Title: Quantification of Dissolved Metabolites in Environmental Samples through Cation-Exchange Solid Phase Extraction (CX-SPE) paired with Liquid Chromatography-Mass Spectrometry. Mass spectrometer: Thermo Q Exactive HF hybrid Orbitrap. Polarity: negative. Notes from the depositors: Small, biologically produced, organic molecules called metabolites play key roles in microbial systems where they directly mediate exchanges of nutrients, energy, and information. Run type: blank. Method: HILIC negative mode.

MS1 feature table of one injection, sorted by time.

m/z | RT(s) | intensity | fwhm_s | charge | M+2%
252.101 | 157 | 4.4e4 | 11 | - | -
139.062 | 157 | 4.3e4 | 20 | - | -
195.067 | 157 | 4.1e4 | 5 | - | -
214.109 | 157 | 3.4e4 | 12 | - | -
114.935 | 158 | 2.6e5 | 6 | - | -
212.019 | 158 | 6.9e4 | 17 | - | -
167.053 | 159 | 1.0e5 | 10 | - | -
61.004 | 159 | 5.5e4 | 10 | - | -
152.985 | 160 | 5.9e4 | 10 | - | -
379.138 | 160 | 4.8e4 | 14 | - | -
139.975 | 160 | 3.6e4 | 42 | - | -
257.116 | 164 | 4.3e4 | 19 | - | -
79.029 | 165 | 9.0e4 | 18 | - | -
151.051 | 165 | 3.5e4 | 6 | - | -
83.043 | 165 | 3.5e4 | 9 | - | -
111.019 | 166 | 9.8e4 | 17 | - | -
208.043 | 166 | 4.3e4 | 5 | - | -
286.912 | 167 | 6.4e4 | 23 | - | -
131.070 | 169 | 1.8e5 | 20 | - | -
226.181 | 169 | 3.5e4 | 10 | - | -
61.027 | 170 | 8.6e4 | 21 | - | -
212.132 | 170 | 7.7e4 | 76 | - | -
377.983 | 170 | 3.8e4 | 6 | - | -
74.961 | 170 | 3.6e4 | 8 | - | -
61.036 | 171 | 6.3e4 | 94 | - | -
66.009 | 172 | 2.5e5 | 9 | - | -
134.864 | 172 | 2.5e5 | 10 | - | -
123.067 | 172 | 1.7e5 | 4 | - | -
104.024 | 172 | 1.1e5 | 16 | - | -
140.963 | 172 | 7.8e4 | 8 | - | -
127.896 | 172 | 7.2e4 | 8 | - | -
84.044 | 172 | 6.7e4 | 24 | - | -
212.015 | 172 | 5.8e4 | 19 | - | -
81.952 | 172 | 5.6e4 | 9 | - | -
137.071 | 172 | 5.4e4 | 15 | - | -
155.035 | 172 | 5.4e4 | 9 | - | -
229.084 | 172 | 5.1e4 | 19 | - | -
147.056 | 172 | 4.2e4 | 8 | - | -
93.028 | 172 | 4.2e4 | 8 | - | -
134.054 | 172 | 3.9e4 | 20 | - | -
212.835 | 173 | 7.2e4 | 7 | - | -
227.450 | 173 | 5.9e4 | 8 | - | -
378.146 | 173 | 5.5e4 | 52 | - | -
560.877 | 173 | 4.9e4 | 16 | - | -
250.145 | 173 | 4.6e4 | 8 | - | -
205.867 | 173 | 4.5e4 | 6 | - | -
139.937 | 173 | 4.2e4 | 6 | - | -
94.004 | 173 | 3.9e4 | 20 | - | -
154.061 | 173 | 3.6e4 | 8 | - | -
167.836 | 174 | 1.7e5 | 10 | - | -
346.872 | 174 | 8.9e4 | 9 | - | -
214.833 | 174 | 7.0e4 | 6 | - | -
203.869 | 174 | 4.8e4 | 8 | - | -
285.271 | 174 | 3.8e4 | 58 | - | -
169.833 | 174 | 2.3e5 | 8 | - | -
171.831 | 174 | 1.3e5 | 9 | - | -
125.899 | 174 | 1.2e5 | 15 | - | -
348.870 | 174 | 6.8e4 | 10 | - | -
130.930 | 174 | 5.6e4 | 8 | - | -
224.943 | 174 | 5.1e4 | 8 | - | -
105.935 | 174 | 4.0e4 | 13 | - | -
95.951 | 175 | 2.7e5 | 10 | - | -
136.862 | 175 | 1.0e5 | 12 | - | -
151.051 | 175 | 4.5e4 | 31 | - | -
78.973 | 175 | 3.8e4 | 34 | - | -
123.067 | 176 | 1.4e5 | 17 | - | -
149.083 | 176 | 5.0e4 | 13 | - | -
96.044 | 176 | 4.3e4 | 45 | - | -
218.068 | 176 | 3.6e4 | 28 | - | -
379.138 | 176 | 3.5e4 | 11 | - | -
153.981 | 177 | 2.3e5 | 14 | - | -
199.073 | 177 | 7.3e4 | 9 | - | -
205.073 | 177 | 6.2e4 | 9 | - | -
176.057 | 177 | 5.5e4 | 14 | - | -
178.062 | 177 | 5.4e4 | 7 | - | -
228.932 | 177 | 5.0e4 | 25 | - | -
87.019 | 177 | 3.9e4 | 20 | - | -
252.100 | 177 | 3.9e4 | 9 | - | -
240.089 | 177 | 3.4e4 | 9 | - | -
201.023 | 180 | 6.9e4 | 14 | - | -
227.445 | 180 | 5.7e4 | 11 | - | -
172.142 | 181 | 4.0e4 | 8 | - | -
167.053 | 182 | 1.3e5 | 25 | - | -
131.043 | 182 | 5.8e4 | 17 | - | -
193.073 | 182 | 5.8e4 | 67 | - | -
189.089 | 182 | 5.1e4 | 9 | - | -
257.116 | 182 | 3.8e4 | 8 | - | -
108.995 | 182 | 3.7e4 | 41 | - | -
159.030 | 182 | 3.5e4 | 7 | - | -
223.074 | 183 | 3.4e4 | 8 | - | -
326.188 | 184 | 4.1e4 | 42 | - | -
269.103 | 184 | 3.6e4 | 49 | - | -
313.932 | 185 | 4.1e4 | 7 | - | -
379.138 | 185 | 3.6e4 | 17 | - | -
128.054 | 186 | 8.9e4 | 13 | - | -
61.003 | 186 | 7.6e4 | 40 | - | -
227.441 | 187 | 4.8e4 | 11 | - | -
215.002 | 187 | 4.1e4 | 9 | - | -
247.061 | 187 | 3.7e4 | 11 | - | -
124.001 | 187 | 3.6e4 | 33 | - | -
165.041 | 188 | 4.2e4 | 17 | - | -
213.023 | 188 | 4.0e4 | 15 | - | -
66.009 | 189 | 2.4e5 | 5 | - | -
83.049 | 189 | 5.3e4 | 40 | - | -
130.057 | 189 | 4.3e4 | 10 | - | -
132.019 | 189 | 3.8e4 | 18 | - | -
89.013 | 190 | 1.8e5 | 4 | - | -
160.051 | 190 | 1.3e5 | 4 | - | -
158.072 | 190 | 8.0e4 | 8 | - | -
93.045 | 190 | 7.8e4 | 37 | - | -
211.074 | 190 | 7.7e4 | 11 | - | -
121.059 | 190 | 4.9e4 | 5 | - | -
215.105 | 190 | 4.1e4 | 5 | - | -
226.073 | 190 | 4.1e4 | 8 | - | -
179.997 | 190 | 4.0e4 | 10 | - | -
134.054 | 190 | 3.4e4 | 5 | - | -
229.018 | 192 | 5.8e4 | 17 | - | -
94.962 | 192 | 4.4e4 | 22 | - | -
115.075 | 192 | 2.8e5 | 15 | - | -
164.986 | 192 | 8.3e4 | 12 | - | -
100.960 | 192 | 4.7e4 | 143 | - | -
126.952 | 192 | 4.2e4 | 7 | - | -
269.249 | 192 | 3.8e4 | 4 | - | -
95.984 | 192 | 3.8e4 | 7 | - | -
134.972 | 192 | 3.7e4 | 40 | - | -
196.065 | 193 | 1.0e5 | 76 | - | -
88.003 | 193 | 8.1e4 | 10 | - | -
114.068 | 196 | 5.2e4 | 20 | - | -
99.044 | 196 | 4.2e4 | 35 | - | -
298.914 | 196 | 3.4e4 | 14 | - | -
191.997 | 197 | 3.4e4 | 9 | - | -
227.436 | 198 | 4.7e4 | 12 | - | -
61.017 | 199 | 9.0e4 | 10 | - | -
167.053 | 200 | 1.1e5 | 16 | - | -
160.062 | 200 | 9.7e4 | 18 | - | -
149.054 | 200 | 3.7e4 | 7 | - | -
139.975 | 200 | 3.5e4 | 23 | - | -
138.019 | 201 | 1.1e5 | 14 | - | -
228.034 | 202 | 2.4e5 | 19 | - | -
139.062 | 202 | 4.2e4 | 22 | - | -
88.039 | 203 | 6.1e4 | 22 | - | -
227.432 | 203 | 5.2e4 | 13 | - | -
178.062 | 204 | 4.4e4 | 29 | - | -
210.059 | 205 | 2.1e5 | 22 | - | -
89.013 | 205 | 1.7e5 | 6 | - | -
69.008 | 205 | 1.5e5 | 13 | - | -
147.030 | 205 | 6.0e4 | 24 | - | -
93.020 | 205 | 5.9e4 | 6 | - | -
229.037 | 205 | 3.4e4 | 7 | - | -
126.030 | 205 | 3.4e4 | 17 | - | -
174.078 | 206 | 1.5e5 | 9 | - | -
200.094 | 206 | 1.2e5 | 9 | - | -
228.089 | 206 | 8.8e4 | 15 | - | -
229.084 | 206 | 6.5e4 | 14 | - | -
230.105 | 206 | 5.7e4 | 21 | - | -
119.036 | 206 | 4.6e4 | 11 | - | -
241.085 | 206 | 4.4e4 | 20 | - | -
158.035 | 206 | 4.2e4 | 8 | - | -
208.043 | 206 | 4.2e4 | 54 | - | -
226.073 | 206 | 4.1e4 | 9 | - | -
61.008 | 206 | 4.1e4 | 12 | - | -
160.991 | 207 | 8.4e4 | 11 | - | -
82.960 | 207 | 3.9e4 | 22 | - | -
168.030 | 207 | 3.8e4 | 32 | - | -
138.019 | 208 | 9.5e4 | 40 | - | -
200.002 | 209 | 2.5e5 | 13 | - | -
252.100 | 209 | 5.4e4 | 16 | - | -
87.019 | 209 | 5.1e4 | 26 | - | -
241.218 | 209 | 5.1e4 | 15 | - | -
181.991 | 209 | 3.4e4 | 12 | - | -
185.082 | 209 | 1.8e5 | 21 | - | -
119.060 | 209 | 1.7e5 | 8 | - | -
156.056 | 209 | 1.1e5 | 16 | - | -
155.035 | 209 | 8.3e4 | 14 | - | -
212.018 | 209 | 7.9e4 | 47 | - | -
115.029 | 209 | 7.3e4 | 32 | - | -
191.057 | 209 | 6.7e4 | 15 | - | -
223.074 | 209 | 5.9e4 | 7 | - | -
172.070 | 209 | 5.7e4 | 18 | - | -
197.083 | 209 | 5.5e4 | 17 | - | -
176.094 | 209 | 5.4e4 | 16 | - | -
117.928 | 209 | 5.1e4 | 17 | - | -
420.170 | 209 | 5.0e4 | 10 | - | -
137.994 | 209 | 4.7e4 | 8 | - | -
126.904 | 209 | 4.3e4 | 14 | - | -
162.030 | 209 | 4.3e4 | 10 | - | -
148.070 | 209 | 3.7e4 | 37 | - | -
172.051 | 209 | 3.5e4 | 14 | - | -
257.116 | 209 | 3.4e4 | 10 | - | -
61.115 | 210 | 1.9e5 | 18 | - | -
211.281 | 210 | 6.5e4 | 13 | - | -
115.050 | 210 | 4.6e4 | 14 | - | -
177.981 | 211 | 1.8e5 | 10 | - | -
61.017 | 211 | 1.5e5 | 6 | - | -
214.018 | 211 | 4.9e4 | 20 | - | -
225.077 | 211 | 4.4e4 | 69 | - | -
269.249 | 211 | 3.6e4 | 25 | - | -
123.067 | 212 | 1.7e5 | 17 | - | -
108.019 | 212 | 1.6e5 | 8 | - | -
127.039 | 212 | 1.1e5 | 40 | - | -
